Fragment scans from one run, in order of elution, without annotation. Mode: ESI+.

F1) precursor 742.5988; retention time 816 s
Ion m/z    Intensity
725.574    32
724.579    47
563.516    47
562.519    120
546.523    62
545.504    59
544.505    195
533.513    34
532.513    73
429.271    37
300.285    58
280.261    133
263.259    156
262.254    999
251.253    53
250.251    133
137.093    38
105.073    41

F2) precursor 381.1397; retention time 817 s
Ion m/z    Intensity
353.277    158
337.236    405
336.227    999
333.172    177
322.210    196
292.169    274
291.173    436
291.124    169
279.160    247
234.109    265
233.074    188
191.115    198
179.064    179
178.124    166
178.085    261
164.107    487
161.020    209
112.075    238

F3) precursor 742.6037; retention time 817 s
Ion m/z    Intensity
739.486    63
724.580    44
563.529    40
562.525    117
545.503    84
544.512    130
533.508    40
532.511    98
364.327    43
353.145    39
300.291    88
280.267    118
263.257    196
262.253    999
250.254    152
245.224    50
233.232    61
133.105    59

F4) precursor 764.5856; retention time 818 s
Ion m/z    Intensity
762.548    703
761.986    882
761.494    469
707.642    619
706.606    455
649.338    446
537.349    417
491.257    413
489.173    431
482.312    867
365.223    408
323.298    656
279.199    446
241.241    427
239.151    558
233.182    671
123.042    656
101.071    999

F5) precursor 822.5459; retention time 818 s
Ion m/z    Intensity
822.557    45
792.533    34
789.451    33
766.565    141
765.570    553
764.564    999
764.298    61
762.521    36
761.001    49
681.302    35
387.179    35
364.227    34
356.182    42
337.105    32
333.175    34
283.279    36
177.110    95
133.091    58

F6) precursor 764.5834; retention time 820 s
Ion m/z    Intensity
762.535    619
761.526    689
760.981    529
728.518    435
707.623    689
603.529    439
482.307    999
338.110    407
329.047    403
324.313    407
323.290    956
291.219    462
240.913    399
173.150    752
157.131    403
153.093    498
102.131    478
101.070    678

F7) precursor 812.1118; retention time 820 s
Ion m/z    Intensity
809.612    130
487.320    92
429.284    129
291.217    110
289.238    74
269.724    72
249.207    118
243.174    119
233.174    337
232.199    98
231.195    470
214.154    85
185.132    186
175.132    271
174.155    250
173.153    999
117.090    380
115.111    494

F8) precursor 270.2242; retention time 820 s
Ion m/z    Intensity
230.137    57
227.151    86
226.161    242
226.149    191
225.159    999
224.131    47
208.156    86
207.148    200
169.104    87
169.083    52
168.100    275
167.117    244
140.106    153
126.094    98
123.098    43
112.077    40
111.080    56
98.058     58

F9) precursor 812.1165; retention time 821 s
Ion m/z    Intensity
810.128    67
809.604    177
429.280    83
365.284    65
347.275    84
289.239    94
243.174    120
233.176    313
232.197    67
231.196    440
214.156    118
185.134    147
175.131    237
174.155    110
173.154    999
117.090    147
116.113    70
115.112    270

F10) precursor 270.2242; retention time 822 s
Ion m/z    Intensity
270.223    151
230.137    55
226.145    193
225.160    999
224.126    86
219.178    43
207.148    378
202.130    43
182.115    49
169.090    110
168.102    277
167.118    154
141.116    57
140.106    199
126.090    96
123.079    40
112.078    71
98.064     65

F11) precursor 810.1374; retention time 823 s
Ion m/z    Intensity
405.316    46
347.273    45
307.253    83
289.236    202
243.175    52
234.174    50
233.176    165
232.196    54
231.196    323
214.155    198
185.134    187
175.131    203
174.156    97
173.153    999
159.136    58
157.126    77
117.092    186
115.112    241

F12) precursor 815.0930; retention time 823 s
Ion m/z    Intensity
813.103    346
812.590    635
543.375    183
487.319    161
429.283    168
371.235    252
369.263    162
347.283    212
289.237    239
272.199    294
243.174    650
233.172    209
231.193    662
214.154    301
185.136    491
174.151    217
173.153    999
115.112    713

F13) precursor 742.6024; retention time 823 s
Ion m/z    Intensity
587.355    45
563.540    57
562.520    192
546.523    107
545.511    52
544.512    180
503.345    39
442.315    46
323.299    48
300.291    50
289.230    38
280.262    112
263.254    238
262.251    999
233.229    38
212.028    36
111.033    35
96.081     37

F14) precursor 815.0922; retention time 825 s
Ion m/z    Intensity
812.601    472
812.086    155
371.237    223
330.241    105
311.216    120
272.196    119
243.179    184
233.180    217
232.198    110
231.194    496
214.155    593
185.134    379
177.113    124
175.131    131
174.157    362
173.153    999
117.091    518
115.110    370

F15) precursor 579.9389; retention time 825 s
Ion m/z    Intensity
577.477    770
541.350    217
519.508    210
427.304    266
410.189    224
385.325    217
319.021    243
281.775    206
266.166    201
244.090    215
238.121    236
231.190    273
192.007    234
173.154    999
173.115    261
155.108    231
149.985    243
117.088    370

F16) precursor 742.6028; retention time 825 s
Ion m/z    Intensity
740.118    62
726.577    64
636.700    61
563.514    104
562.521    133
544.505    181
533.507    61
365.134    83
303.190    62
300.287    81
280.259    209
264.258    102
262.251    999
250.251    131
246.229    87
245.234    63
177.114    79
173.159    72

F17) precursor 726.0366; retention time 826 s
Ion m/z    Intensity
687.441    606
686.443    508
685.460    531
685.414    473
631.494    459
393.155    486
389.269    558
337.110    656
328.755    531
313.169    446
292.217    687
291.220    963
279.038    508
262.253    535
256.823    518
233.176    602
175.132    780
117.094    999

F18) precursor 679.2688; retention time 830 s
Ion m/z    Intensity
677.408    97
676.465    45
663.436    79
607.399    58
585.433    37
503.261    37
495.269    84
411.164    37
367.138    42
366.140    160
365.183    53
365.135    999
357.154    46
338.102    55
337.104    176
323.149    51
197.081    63
131.006    35

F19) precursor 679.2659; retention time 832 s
Ion m/z    Intensity
642.788    53
551.322    82
505.318    48
504.319    48
495.259    72
439.217    63
411.066    46
377.088    46
373.259    49
366.138    89
365.135    999
338.103    118
337.105    353
325.302    45
303.028    47
281.137    46
237.112    49
139.089    46

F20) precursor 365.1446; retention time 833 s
Ion m/z    Intensity
363.228    561
363.186    980
320.204    445
307.153    574
306.179    438
277.179    541
267.162    451
264.131    490
243.106    851
237.105    593
233.016    593
179.069    999
173.092    625
162.106    541
151.144    645

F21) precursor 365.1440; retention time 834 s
Ion m/z    Intensity
329.141    865
307.157    644
306.193    503
284.283    681
265.174    740
255.124    547
250.008    629
246.143    592
245.109    510
243.099    999
193.086    843
189.011    614
162.048    525
151.096    547
150.070    681
109.069    932
105.879    562
103.012    673

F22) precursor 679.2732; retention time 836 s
Ion m/z    Intensity
677.508    49
677.454    67
643.952    44
608.382    46
607.404    42
495.270    152
386.229    49
378.009    49
367.146    64
366.141    195
365.134    999
347.283    43
338.117    64
337.104    373
335.172    59
243.098    60
216.916    66
197.074    52

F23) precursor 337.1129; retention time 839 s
Ion m/z    Intensity
335.355    491
335.162    999
293.159    390
236.124    485
235.121    390
233.114    544
229.006    603
213.007    390
203.112    497
201.106    432
189.052    455
161.014    432
120.091    615

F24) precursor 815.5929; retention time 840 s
Ion m/z    Intensity
813.606    169
813.089    387
812.606    528
812.107    316
487.318    189
371.242    235
307.253    172
289.235    170
272.192    203
243.167    394
231.197    444
226.952    188
214.154    590
189.148    192
185.134    469
174.154    293
173.152    999
115.108    400

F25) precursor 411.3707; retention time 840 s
Ion m/z    Intensity
409.775    452
292.168    569
247.240    458
224.166    647
219.019    502
218.921    519
216.924    999
214.983    519
206.906    659
176.118    681
161.131    798
159.117    586
157.066    491
135.115    848
131.087    619
111.120    636
101.073    714
95.079     508

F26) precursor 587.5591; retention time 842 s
Ion m/z    Intensity
540.951    188
529.468    194
500.500    190
383.025    182
357.142    182
337.106    355
320.220    207
318.993    266
283.264    999
259.133    175
258.937    163
222.068    182
216.926    340
216.901    217
201.056    169
191.027    302
177.110    194
113.071    245

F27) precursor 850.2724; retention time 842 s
Ion m/z    Intensity
815.078    111
445.119    135
430.088    109
429.087    398
373.077    187
372.102    170
371.100    324
361.027    146
360.027    162
359.026    502
356.069    490
355.068    999
341.018    174
300.064    194
299.061    710
285.010    228
225.043    163
223.063    236

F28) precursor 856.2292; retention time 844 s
Ion m/z    Intensity
854.581    381
853.593    621
852.576    405
852.535    613
665.471    411
371.095    435
361.024    873
357.069    865
356.072    999
355.069    890
303.014    372
301.063    630
299.065    649
297.085    506
285.012    856
226.070    465
225.063    684
216.931    474

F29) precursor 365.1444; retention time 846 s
Ion m/z    Intensity
363.170    476
347.223    399
347.171    279
339.150    310
336.172    290
319.151    333
307.035    317
284.306    275
243.112    492
243.089    445
241.067    407
226.954    368
216.921    317
214.063    375
209.076    402
183.062    325
159.971    434
158.965    999

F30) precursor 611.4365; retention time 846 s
Ion m/z    Intensity
609.306    219
488.328    137
355.075    134
337.094    135
313.207    130
295.174    142
283.979    158
268.960    165
226.951    362
218.920    154
216.925    999
200.955    185
185.135    205
173.155    203
159.136    141
132.987    253
118.108    165
117.091    175

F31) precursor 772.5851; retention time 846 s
Ion m/z    Intensity
772.574    999
770.596    113
770.511    83
769.605    57
498.907    72
430.925    313
362.926    235
323.297    92
294.939    113
231.199    59
226.953    772
216.927    152
185.132    63
177.108    81
173.157    119
158.970    62
133.082    66
116.113    56

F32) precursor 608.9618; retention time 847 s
Ion m/z    Intensity
607.426    386
606.477    362
606.402    439
605.939    379
543.396    375
429.275    741
402.822    603
337.105    707
336.920    369
251.186    372
226.950    942
218.922    469
217.992    369
216.923    999
200.951    865
158.961    758
132.985    634
117.089    369

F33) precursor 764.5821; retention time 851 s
Ion m/z    Intensity
761.556    56
616.824    57
556.856    77
488.865    61
482.309    46
430.913    141
422.878    105
420.886    121
362.928    149
354.893    182
352.901    145
337.105    60
286.907    48
227.955    68
226.951    999
218.918    185
216.922    223
158.964    249

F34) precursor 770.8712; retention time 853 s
Ion m/z    Intensity
768.576    17
767.561    20
738.439    11
566.885    20
498.908    21
431.914    13
430.912    150
363.934    47
362.925    307
294.938    50
262.254    17
228.957    24
227.953    46
227.002    13
226.952    999
173.158    16
158.966    233
109.030    10

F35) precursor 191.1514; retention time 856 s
Ion m/z    Intensity
180.101    285
178.122    513
178.085    716
166.084    333
160.085    273
150.090    230
149.059    331
146.089    999
140.106    256
132.088    313
132.073    366
129.104    436
126.093    941
121.066    398
118.078    263
108.906    231
104.084    268
103.056    438

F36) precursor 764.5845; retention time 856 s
Ion m/z    Intensity
761.517    448
761.401    358
660.759    344
645.290    415
563.331    348
525.207    351
517.349    361
468.863    391
348.284    411
311.297    388
242.983    324
237.106    368
235.224    324
226.953    999
222.895    364
205.125    338
191.140    485
177.115    344

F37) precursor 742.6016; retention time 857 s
Ion m/z    Intensity
724.571    62
563.519    44
562.516    123
547.534    28
546.525    56
545.513    103
544.509    203
532.507    32
300.286    83
282.271    27
281.267    46
280.262    136
263.254    251
262.252    999
250.253    98
245.226    52
233.227    44
135.117    27

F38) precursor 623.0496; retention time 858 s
Ion m/z    Intensity
559.026    50
558.015    256
541.015    63
540.005    999
477.988    373
475.995    254
457.986    105
455.989    182
415.970    92
413.977    106
393.969    155
351.961    62
331.954    103
289.948    63

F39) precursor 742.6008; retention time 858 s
Ion m/z    Intensity
724.565    74
562.517    166
547.534    53
546.519    72
545.515    108
544.508    309
532.496    45
300.290    53
281.267    26
280.266    98
264.263    27
263.254    165
262.252    999
250.254    127
245.225    65
233.225    31
107.086    27
95.084     26

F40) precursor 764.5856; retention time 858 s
Ion m/z    Intensity
729.343    789
620.302    681
596.901    811
581.116    832
578.265    659
573.363    868
561.753    673
510.282    876
458.775    695
404.390    651
365.127    999
355.926    659
273.222    702
267.112    673
231.206    738
155.074    673
105.070    825
103.120    717

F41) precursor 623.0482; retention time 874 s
Ion m/z    Intensity
558.017    436
541.008    109
540.006    999
477.988    394
475.995    222
457.985    62
455.986    208
415.972    192
413.982    135
393.970    256
373.966    67
351.960    109
333.950    59
331.953    163
329.958    79
311.947    58
289.945    71
125.992    63

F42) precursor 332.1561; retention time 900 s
Ion m/z    Intensity
308.140    48
305.895    37
297.942    35
290.918    38
288.878    60
268.883    36
267.882    43
215.048    48
210.927    44
186.918    49
184.873    37
164.059    44
157.016    37
150.064    124
149.060    999
147.987    52
106.042    36
105.034    245

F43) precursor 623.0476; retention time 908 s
Ion m/z    Intensity
558.016    330
541.010    141
540.006    999
478.993    52
477.989    387
475.993    237
457.984    83
455.988    226
415.969    152
413.978    143
393.971    224
351.960    102
331.953    115
329.958    63
289.940    85
274.930    49
269.936    54
125.992    51

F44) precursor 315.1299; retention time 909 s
Ion m/z    Intensity
288.887    46
285.169    43
271.856    55
262.981    46
260.903    41
243.044    45
242.952    45
238.983    73
226.067    50
218.871    44
218.162    45
215.990    50
206.054    48
150.062    132
149.060    999
106.031    84
105.033    424
95.082     47

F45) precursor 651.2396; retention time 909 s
Ion m/z    Intensity
622.031    131
616.078    27
612.978    37
604.684    32
527.851    26
527.189    42
503.688    51
473.109    30
454.263    45
451.176    25
434.011    32
354.061    26
339.082    28
338.101    174
337.155    26
337.104    999
318.014    33
271.064    30

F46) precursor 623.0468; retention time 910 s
Ion m/z    Intensity
558.018    339
541.010    112
540.006    999
478.984    64
477.989    450
475.993    279
457.983    83
455.986    225
415.971    162
413.977    140
393.970    251
353.956    71
351.959    109
331.952    138
329.956    53
291.940    54
289.942    72
269.938    61

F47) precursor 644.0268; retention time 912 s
Ion m/z    Intensity
622.058    474
602.033    999
602.001    468
593.666    643
564.636    693
523.411    574
502.758    512
482.828    506
465.281    624
441.938    581
415.766    512
400.080    500
381.127    524
375.842    512
374.974    506
359.150    668
317.213    500
105.031    699

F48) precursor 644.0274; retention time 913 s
Ion m/z    Intensity
621.696    274
617.963    222
603.016    356
602.021    999
564.599    222
542.001    222
491.784    238
477.818    261
425.077    271
421.765    278
370.151    219
364.012    251
360.927    287
330.003    307
327.992    392
313.997    323
276.983    388
189.021    395

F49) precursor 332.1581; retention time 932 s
Ion m/z    Intensity
313.202    46
310.898    21
288.880    21
287.166    17
278.894    17
275.868    34
274.765    26
256.939    23
255.936    20
238.994    20
220.952    22
213.081    18
150.065    163
149.111    32
149.059    999
106.044    26
105.034    433
104.992    19

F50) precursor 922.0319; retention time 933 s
Ion m/z    Intensity
906.865    297
874.834    297
850.587    297
803.481    305
797.071    289
790.009    294
755.707    385
751.044    389
699.074    528
623.030    409
622.021    999
619.794    325
513.680    357
502.796    345
412.804    297
337.121    317
297.097    409
278.906    341

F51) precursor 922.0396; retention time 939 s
Ion m/z    Intensity
855.702    185
846.521    229
825.662    203
775.571    185
702.464    190
670.676    182
623.048    223
622.040    999
607.939    177
607.750    203
600.845    208
585.806    205
540.576    267
525.073    177
337.090    175
305.256    213

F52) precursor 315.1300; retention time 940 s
Ion m/z    Intensity
303.906    32
295.934    34
289.887    30
288.038    40
276.824    41
274.906    33
274.868    35
268.095    29
267.859    32
267.053    30
235.866    55
193.139    41
150.063    151
149.059    999
137.963    35
127.052    37
107.917    36
105.034    546

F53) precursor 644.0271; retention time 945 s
Ion m/z    Intensity
623.292    278
622.036    338
602.024    999
582.013    281
540.628    226
523.777    243
390.975    309
378.004    269
366.913    232
338.094    269
330.857    235
329.830    220
315.122    412
283.966    255
257.111    200
254.929    249
251.127    206
203.146    255

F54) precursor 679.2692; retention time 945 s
Ion m/z    Intensity
644.041    50
622.031    104
618.834    60
606.730    49
583.737    52
539.992    108
537.921    104
519.990    49
512.842    52
411.879    52
370.826    59
366.133    209
365.137    999
337.107    104
335.052    54
107.046    83

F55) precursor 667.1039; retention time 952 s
Ion m/z    Intensity
624.023    33
623.030    169
622.252    25
622.140    34
622.030    999
605.771    20
602.005    32
558.006    29
550.790    18
540.011    107
497.732    23
455.984    27
415.978    22
413.970    22
403.774    17
331.960    22
299.885    17
201.119    20

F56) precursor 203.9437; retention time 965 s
Ion m/z    Intensity
192.960    223
187.055    258
186.938    273
185.929    515
184.954    195
177.908    249
169.913    158
168.925    126
167.918    999
166.947    359
150.919    201
149.010    212
147.959    139
132.904    128
115.963    143
103.091    164
98.948     164

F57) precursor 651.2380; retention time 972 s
Ion m/z    Intensity
622.029    137
602.032    47
596.647    27
562.708    28
503.716    36
477.990    25
468.860    31
433.930    29
372.004    25
339.106    37
338.110    231
337.103    999

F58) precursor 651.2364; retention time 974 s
Ion m/z    Intensity
641.018    29
622.030    129
602.027    61
584.682    24
546.300    30
449.046    23
441.729    25
432.886    25
417.859    25
373.948    23
366.133    33
338.364    23
338.109    224
337.104    999
245.851    23

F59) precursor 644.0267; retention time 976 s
Ion m/z    Intensity
602.029    999
518.003    262
510.835    246
483.826    217
475.807    300
455.991    262
435.956    214
398.965    239
391.991    303
357.862    230
250.986    227
230.926    236

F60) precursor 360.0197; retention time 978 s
Ion m/z    Intensity
337.877    32
322.154    32
294.953    26
278.015    28
272.989    31
260.963    29
243.933    33
236.896    26
229.935    32
223.090    32
204.946    32
178.085    28
164.076    196
164.036    27
163.075    999
118.064    32
106.037    29
105.034    340

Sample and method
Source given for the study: Colostethus panamansis
MS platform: maXis
Study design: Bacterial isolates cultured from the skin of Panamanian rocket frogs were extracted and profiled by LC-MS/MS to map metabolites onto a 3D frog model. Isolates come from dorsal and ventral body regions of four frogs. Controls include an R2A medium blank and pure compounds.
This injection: extract: ethyl acetate; medium: R2A broth; setting: ventral skin
Project: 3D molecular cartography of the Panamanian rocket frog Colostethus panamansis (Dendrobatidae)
